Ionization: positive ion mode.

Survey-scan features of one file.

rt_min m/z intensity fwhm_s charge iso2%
12.26 100.903 5.9e0 9 - -
12.28 154.968 3.5e1 37 - -
12.28 244.889 2.2e1 6 - -
12.28 484.378 1.4e1 12 - -
12.28 110.977 1.1e1 33 - -
12.28 126.975 9.9e0 7 - -
12.28 102.966 9.3e0 8 - -
12.28 379.293 4.1e0 9 - -
12.29 130.965 1.6e1 8 - -
12.31 165.989 1.1e1 6 - -
12.34 125.963 1.6e1 20 - -
12.34 252.860 1.6e1 7 - -
12.34 306.891 1.2e1 5 - -
12.36 111.521 3.1e1 12 - -
12.40 128.035 1.0e1 15 - -
12.40 153.130 1.0e1 13 - -
12.41 184.923 1.7e1 18 - -
12.41 130.970 1.0e1 13 - -
12.41 100.927 9.3e0 8 - -
12.43 139.988 5.6e1 194 - -
12.43 147.944 2.9e1 7 - -
12.43 272.883 1.5e1 9 - -
12.43 109.512 9.6e0 10 - -
12.43 102.956 9.1e0 10 - -
12.45 101.072 2.9e1 10 - -
12.45 128.955 1.4e1 19 - -
12.45 215.887 1.2e1 15 - -
12.46 103.961 1.7e1 11 - -
12.46 153.125 1.5e1 21 - -
12.46 118.958 1.3e1 7 - -
12.46 282.905 9.1e0 12 - -
12.48 142.986 3.1e1 6 - -
12.48 284.911 2.3e1 8 - -
12.48 149.938 1.9e1 7 - -
12.48 181.928 1.5e1 23 - -
12.48 291.893 1.4e1 10 - -
12.48 484.385 1.2e1 10 - -
12.48 109.967 1.2e1 6 - -
12.50 124.959 1.3e1 20 - -
12.51 185.923 1.7e1 40 - -
12.51 100.234 1.2e1 10 - -
12.53 140.956 5.3e1 6 - -
12.53 137.964 3.2e1 24 - -
12.53 187.922 2.4e1 5 - -
12.53 440.354 1.4e1 17 - -
12.53 391.802 1.2e1 10 - -
12.53 165.983 1.0e1 7 - -
12.53 102.091 1.0e1 15 - -
12.57 373.098 3.0e1 7 - -
12.57 141.987 2.0e1 11 - -
12.57 281.051 2.0e1 12 - -
12.57 111.971 1.0e1 30 - -
12.57 283.260 9.3e0 9 - -
12.58 372.099 5.3e1 7 - -
12.58 250.861 1.7e1 8 - -
12.60 279.160 4.8e1 11 - -
12.60 381.080 3.4e1 10 - -
12.60 187.926 2.1e1 14 - -
12.60 219.988 2.0e1 8 - -
12.60 298.082 1.8e1 6 - -
12.60 278.043 1.4e1 9 - -
12.60 247.881 1.1e1 14 - -
12.60 106.908 8.1e0 16 - -
12.60 109.968 7.0e0 8 - -
12.62 276.049 3.8e1 6 - -
12.62 279.154 3.8e1 8 - -
12.62 205.087 3.4e1 7 - -
12.62 481.012 1.6e1 6 - -
12.62 274.051 7.1e0 7 - -
12.63 100.956 2.6e1 14 - -
12.65 101.070 3.0e1 11 - -
12.65 114.958 2.6e1 14 - -
12.65 280.159 1.2e1 9 - -
12.65 286.900 1.0e1 8 - -
12.65 159.967 9.7e0 15 - -
12.65 260.881 9.6e0 12 - -
12.65 158.000 9.3e0 8 - -
12.67 112.965 2.7e1 48 - -
12.67 149.932 2.3e1 5 - -
12.67 102.505 1.3e1 17 - -
12.67 108.965 1.2e1 9 - -
12.67 259.893 5.1e0 7 - -
12.67 101.375 5.1e0 10 - -
12.68 284.911 2.2e1 10 - -
12.68 186.927 1.5e1 10 - -
12.68 109.515 9.1e0 30 - -
12.70 142.991 3.2e1 43 - -
12.70 313.900 1.3e1 5 - -
12.70 287.900 6.1e0 7 - -
12.72 447.248 1.6e1 6 - -
12.72 128.033 1.0e1 6 - -
12.74 336.271 9.1e0 8 - -
12.74 144.960 8.1e0 10 - -
12.74 282.907 8.1e0 6 - -
12.75 468.384 1.5e1 7 - -
12.75 314.903 8.1e0 5 - -
12.77 114.964 2.4e1 13 - -
12.77 119.961 2.3e1 10 - -
12.77 125.966 1.6e1 8 - -
12.77 215.885 1.2e1 6 - -
12.77 293.889 1.1e1 7 - -
12.77 155.973 9.9e0 12 - -
12.77 503.161 9.5e0 10 - -
12.77 183.926 9.2e0 13 - -
12.79 153.962 1.4e1 20 - -
12.79 108.961 1.3e1 38 - -
12.79 102.092 1.0e1 11 - -
12.80 244.886 2.1e1 14 - -
12.80 149.937 1.7e1 4 - -
12.80 156.992 1.6e1 14 - -
12.82 245.882 5.5e1 24 - -
12.82 291.893 1.2e1 9 - -
12.82 183.962 1.1e1 29 - -
12.82 942.640 1.0e1 6 - -
12.84 112.516 1.3e1 11 - -
12.84 898.601 1.3e1 6 - -
12.84 113.018 1.3e1 12 - -
12.84 102.128 1.0e1 11 - -
12.84 187.981 9.1e0 9 - -
12.84 172.987 8.1e0 11 - -
12.85 133.975 5.6e1 34 - -
12.85 153.957 1.4e1 11 - -
12.85 186.921 7.0e0 10 - -
12.87 140.954 3.8e1 6 - -
12.87 135.973 3.0e1 13 - -
12.87 189.931 1.1e1 9 - -
12.89 103.960 1.6e1 20 - -
12.89 124.958 1.1e1 9 - -
12.91 124.963 1.4e1 26 - -
12.91 100.150 1.0e1 7 - -
12.92 137.963 2.4e1 13 - -
12.92 144.988 1.2e1 6 - -
12.92 140.465 7.1e0 9 - -
12.94 810.546 3.4e1 9 1 -
12.94 185.987 1.3e1 12 - -
12.96 766.544 3.0e1 10 - -
12.96 297.078 2.5e1 15 - -
12.96 810.564 2.1e1 11 - -
12.96 246.878 1.5e1 9 - -
12.96 247.876 1.4e1 9 - -
12.96 181.926 1.3e1 17 - -
12.96 109.972 1.1e1 19 - -
12.96 526.421 5.1e0 12 - -
12.97 766.520 3.0e1 9 1 -
12.97 749.528 8.1e0 7 - -
12.97 146.983 8.1e0 13 - -
12.99 228.232 3.0e1 5 - -
12.99 154.967 2.9e1 23 - -
12.99 110.973 1.3e1 18 - -
12.99 149.021 1.2e1 14 - -
12.99 306.893 7.1e0 9 - -
12.99 616.454 5.1e0 9 - -
13.01 722.505 5.0e1 9 1 -
13.01 223.989 1.9e1 33 - -
13.02 102.008 1.2e1 10 - -
13.04 468.376 6.1e0 23 - -
13.06 291.888 1.6e1 10 - -
13.06 236.161 8.1e0 9 - -
13.06 151.078 4.1e0 7 - -
13.08 678.476 5.7e1 10 - -
13.08 635.457 2.5e1 6 - -
13.08 112.516 1.9e1 4 - -
13.08 184.926 1.8e1 29 - -
13.08 185.923 1.7e1 24 - -
13.08 125.964 1.5e1 5 - -
13.08 153.960 1.0e1 5 - -
13.08 161.968 6.1e0 8 - -
13.09 186.977 4.3e1 10 - -
13.09 293.884 1.1e1 12 - -
13.11 100.959 2.9e1 52 - -
13.11 155.004 7.1e0 12 - -
13.13 284.907 2.5e1 30 - -
13.13 103.963 1.6e1 8 - -
13.13 295.892 1.4e1 12 - -
13.13 153.127 1.3e1 13 - -
13.13 108.961 1.3e1 17 - -
13.13 108.904 8.1e0 8 - -
13.13 100.303 8.1e0 9 - -
13.14 140.994 5.7e1 20 - -
13.14 590.423 5.5e1 12 - -
13.14 281.043 1.3e1 10 - -
13.14 181.928 1.0e1 7 - -
13.14 648.470 9.1e0 8 - -
13.16 834.627 8.1e0 12 - -
13.18 546.405 5.8e1 10 - -
13.18 114.961 2.7e1 36 - -
13.18 286.909 1.3e1 11 - -
13.19 250.867 2.0e1 13 - -
13.19 118.963 1.1e1 13 - -
13.19 179.067 8.3e0 13 - -
13.19 105.958 8.1e0 9 - -
13.21 502.372 2.8e1 10 - -
13.21 242.886 2.0e1 17 - -
13.21 258.887 8.7e0 9 - -
13.21 178.993 8.1e0 11 - -
13.23 154.970 2.0e1 5 - -
13.23 244.889 1.4e1 7 - -
13.23 484.383 1.1e1 15 - -
13.23 472.356 1.1e1 12 - -
13.23 434.216 1.1e1 14 - -
13.23 133.931 5.1e0 8 - -
13.25 101.071 3.5e1 51 - -
13.25 158.964 3.0e1 17 - -
13.25 100.135 6.9e0 12 - -
13.26 171.151 1.0e1 11 - -
13.28 116.967 1.5e1 22 - -
13.28 746.548 1.2e1 8 - -
13.28 295.881 1.0e1 14 - -
13.28 183.922 1.0e1 4 - -
13.28 108.910 8.1e0 6 - -
13.28 360.804 6.1e0 7 - -
13.30 245.882 5.6e1 11 - -
13.30 187.922 2.0e1 21 - -
13.30 223.986 1.9e1 10 - -
13.30 297.079 1.7e1 14 - -
13.30 125.965 1.6e1 16 - -
13.30 128.032 1.1e1 31 - -
13.30 106.911 1.0e1 10 - -
13.30 715.167 8.1e0 6 - -
13.31 149.021 1.7e1 10 - -
13.31 103.959 1.4e1 13 - -
13.33 186.980 3.7e1 10 - -
13.33 256.908 1.2e1 8 - -
13.33 100.397 8.6e0 7 - -
13.33 835.588 7.1e0 10 - -
13.35 139.989 4.8e1 7 - -
13.35 284.914 2.6e1 11 - -
13.35 135.971 2.2e1 33 - -
13.35 256.917 1.8e1 7 - -
13.35 526.424 9.1e0 8 - -
13.36 281.053 1.8e1 13 - -
13.36 100.319 6.9e0 14 - -
13.36 100.572 4.9e0 8 - -
13.38 353.266 1.3e1 4 - -
13.40 137.965 2.4e1 33 - -
13.40 246.877 1.3e1 6 - -
13.40 165.982 8.1e0 12 - -
13.40 159.968 6.1e0 6 - -
13.42 244.885 2.5e1 13 - -
13.42 124.962 1.3e1 33 - -
13.42 528.399 8.6e0 9 - -
13.43 223.990 2.8e1 41 - -
13.43 102.006 1.2e1 10 - -
13.43 172.988 7.1e0 13 - -
13.45 286.905 1.4e1 7 - -
13.45 102.091 1.3e1 7 - -
13.45 656.269 1.2e1 4 - -
13.45 118.961 9.1e0 5 - -
13.47 141.958 5.0e1 24 - -
13.47 135.929 5.1e0 7 - -
13.48 154.967 2.6e1 26 - -
13.48 112.962 2.1e1 14 - -
13.48 286.909 1.9e1 9 - -
13.48 291.889 1.5e1 7 - -
13.48 153.129 1.2e1 7 - -
13.48 110.019 6.1e0 10 - -
13.50 199.170 1.6e1 8 - -
13.50 252.858 1.5e1 29 - -
13.50 119.958 1.5e1 26 - -
13.52 283.268 1.3e1 8 - -
13.52 239.885 8.1e0 10 - -
13.53 482.406 1.3e1 12 - -
13.53 100.422 1.2e1 6 - -
13.53 671.264 6.1e0 8 - -
13.55 102.507 2.7e1 32 - -
13.55 135.969 1.9e1 10 - -
13.55 114.959 1.9e1 18 - -
13.55 183.965 1.7e1 17 - -
13.57 640.272 2.9e1 14 - -
13.57 297.085 1.7e1 14 - -
13.57 128.029 1.2e1 6 - -
13.57 118.964 1.1e1 9 - -
13.57 747.572 1.0e1 6 - -
13.57 657.301 6.1e0 10 - -
13.59 185.925 1.2e1 15 - -
13.59 109.968 1.0e1 18 - -
13.59 106.907 7.7e0 7 - -
13.59 159.970 6.1e0 9 - -
13.60 576.298 1.3e1 6 - -
13.60 242.880 1.0e1 12 - -
13.60 106.517 7.1e0 18 - -
13.62 113.016 1.7e1 30 - -
13.62 102.095 1.6e1 10 - -
13.62 153.957 1.5e1 11 - -
13.62 878.640 1.4e1 8 - -
13.64 470.707 1.0e1 10 - -
13.64 186.920 8.1e0 14 - -
13.65 247.878 1.5e1 33 - -
13.67 250.866 2.4e1 10 - -
13.67 297.080 2.1e1 7 - -
13.67 282.277 2.1e1 7 - -
13.67 119.956 1.8e1 10 - -
13.67 291.884 1.6e1 10 - -
13.67 534.282 1.5e1 6 - -
13.67 483.412 8.1e0 5 - -
13.69 147.940 2.8e1 11 - -
13.69 313.906 1.6e1 28 - -
13.69 410.346 1.1e1 6 - -
13.69 144.961 1.0e1 12 - -
13.69 110.979 9.3e0 8 - -
13.69 125.970 9.1e0 9 - -
13.70 144.979 2.1e1 14 - -
13.70 247.878 1.5e1 33 - -
13.70 356.388 1.2e1 8 - -
13.70 100.118 4.1e0 8 - -
13.72 597.446 6.1e0 7 - -
13.74 614.475 4.1e1 8 - -
13.74 834.614 2.8e1 13 1 -
13.74 116.971 1.4e1 12 - -
13.74 184.922 1.2e1 28 - -
13.74 181.924 1.0e1 13 - -
13.76 141.960 5.2e1 19 - -
13.76 482.395 1.7e1 11 - -
13.76 375.165 1.7e1 6 - -
13.76 246.882 1.5e1 15 - -
13.76 340.353 1.3e1 11 - -
13.77 186.978 4.1e1 22 - -
13.77 607.245 2.3e1 7 - -
13.77 108.515 2.1e1 16 - -
13.77 556.445 1.7e1 8 - -
13.77 106.906 1.0e1 8 - -
13.77 267.270 8.1e0 10 - -
13.77 671.297 8.0e0 11 - -
13.77 239.891 6.1e0 8 - -
13.79 790.590 4.7e1 14 1 -
13.79 615.494 2.0e1 8 - -
13.79 592.646 4.1e0 9 - -
13.81 835.603 1.2e1 4 - -
13.81 927.234 7.1e0 8 - -
13.81 128.955 5.1e0 11 - -
13.82 293.888 1.3e1 13 - -
13.82 245.228 9.1e0 8 - -
13.82 950.417 4.1e0 8 - -
13.84 702.529 5.2e1 12 - -
13.84 139.987 5.1e1 40 - -
13.84 111.519 3.3e1 6 - -
13.84 468.394 2.0e1 9 - -
13.84 112.515 1.9e1 4 - -
13.84 179.070 9.1e0 15 - -
13.84 100.460 9.1e0 9 - -
13.84 267.894 7.1e0 9 - -
13.86 746.564 5.1e1 9 1 -
13.86 702.538 5.0e1 32 - -
13.86 281.264 4.3e1 6 - -
13.86 482.397 2.9e1 7 - -
13.86 153.123 1.4e1 9 - -
13.86 285.910 1.1e1 10 - -
13.87 452.384 2.0e1 7 - -
13.89 158.959 1.7e1 10 - -
13.89 112.969 1.3e1 12 - -
13.89 363.304 1.0e1 11 - -
13.91 394.346 1.5e1 7 - -
13.91 263.893 6.8e0 7 - -
13.91 106.909 6.1e0 5 - -
13.93 250.863 2.1e1 7 - -
13.93 440.356 9.1e0 4 - -
13.94 377.321 8.1e0 7 - -
13.96 245.879 5.8e1 37 - -
13.96 119.960 1.4e1 6 - -
13.96 246.875 1.4e1 7 - -
13.98 114.963 1.3e1 10 - -
13.98 377.321 8.1e0 7 - -
13.98 109.517 6.9e0 15 - -
13.99 158.964 1.9e1 8 - -
13.99 187.926 1.8e1 21 - -
13.99 108.908 7.0e0 9 - -
14.01 672.530 2.3e1 7 - -
14.01 147.934 2.0e1 12 - -
14.01 149.930 1.8e1 19 - -
14.01 102.506 1.8e1 16 - -
14.01 598.485 1.7e1 8 - -
14.01 584.471 1.7e1 22 - -
14.01 656.278 1.5e1 13 - -
14.01 286.911 1.2e1 7 - -
14.01 484.375 9.1e0 9 - -
14.03 834.615 2.2e1 10 - -
14.03 112.515 1.6e1 10 - -
14.03 183.920 8.1e0 14 - -
14.04 509.406 1.6e1 14 - -
14.04 181.925 1.4e1 6 - -
14.04 250.866 1.4e1 6 - -
14.04 715.200 1.0e1 11 - -
14.04 116.969 8.3e0 9 - -
14.04 240.886 8.1e0 6 - -
14.04 213.891 6.1e0 14 - -
14.06 655.273 3.0e1 7 - -
14.06 174.971 8.1e0 7 - -
14.08 466.132 1.0e1 6 - -
14.08 172.986 8.8e0 6 - -
14.08 620.959 8.1e0 8 - -
14.08 128.957 7.1e0 5 - -
14.08 254.857 6.1e0 8 - -
14.10 464.131 5.3e1 7 - -
14.10 223.986 3.4e1 8 - -
14.10 496.169 2.8e1 5 - -
14.10 496.410 2.6e1 12 - -
14.10 510.423 1.7e1 13 - -
14.10 299.084 1.5e1 5 - -
14.11 746.560 4.7e1 14 - -
14.11 141.958 3.5e1 23 - -
